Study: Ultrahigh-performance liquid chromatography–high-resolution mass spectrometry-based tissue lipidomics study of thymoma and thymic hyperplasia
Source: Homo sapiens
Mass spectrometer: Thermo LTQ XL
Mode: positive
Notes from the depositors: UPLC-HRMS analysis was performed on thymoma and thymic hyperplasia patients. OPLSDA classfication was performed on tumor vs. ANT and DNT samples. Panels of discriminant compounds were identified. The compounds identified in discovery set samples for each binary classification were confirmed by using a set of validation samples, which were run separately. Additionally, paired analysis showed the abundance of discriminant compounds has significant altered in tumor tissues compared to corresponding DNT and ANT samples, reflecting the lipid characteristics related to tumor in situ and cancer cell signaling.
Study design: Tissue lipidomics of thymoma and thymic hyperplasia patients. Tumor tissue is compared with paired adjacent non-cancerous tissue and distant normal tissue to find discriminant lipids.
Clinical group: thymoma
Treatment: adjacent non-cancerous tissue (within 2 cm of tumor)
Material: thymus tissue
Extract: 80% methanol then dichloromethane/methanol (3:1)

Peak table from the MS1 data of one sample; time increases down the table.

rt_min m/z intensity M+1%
15.97 921.828 1.6e4 -
15.97 1051.874 7.4e3 62
15.97 794.709 6.6e3 -
15.99 834.703 1.6e4 32
15.99 832.714 8.2e3 -
15.99 855.679 6.9e3 50
16.01 844.737 7.8e4 50
16.01 1033.827 7.2e3 54
16.01 867.781 7.0e3 -
16.02 920.825 3.0e4 -
16.04 918.751 1.6e4 59
16.06 436.341 7.2e4 -
16.06 818.721 5.2e4 -
16.06 221.060 4.0e4 -
16.06 892.793 4.0e4 47
16.06 726.658 1.6e4 52
16.06 866.779 1.1e4 -
16.06 1061.820 9.1e3 62
16.06 820.725 7.0e3 -
16.06 256.175 6.5e3 -
16.07 324.216 6.4e4 13
16.07 946.841 3.2e4 62
16.07 678.673 7.4e3 58
16.09 144.065 1.1e4 -
16.09 1009.826 6.7e3 82
16.09 895.811 6.2e3 -
16.13 880.715 2.7e4 56
16.13 908.746 1.6e4 58
16.14 752.674 6.2e4 40
16.14 102.533 2.9e4 -
16.14 899.706 2.2e4 60
16.14 783.767 2.1e4 51
16.14 102.645 1.6e4 -
16.14 972.799 1.6e4 45
16.14 809.783 1.5e4 65
16.14 915.680 1.4e4 52
16.14 196.754 1.1e4 -
16.14 1037.822 8.4e3 69
16.16 944.767 2.7e4 63
16.16 1022.356 1.2e4 84
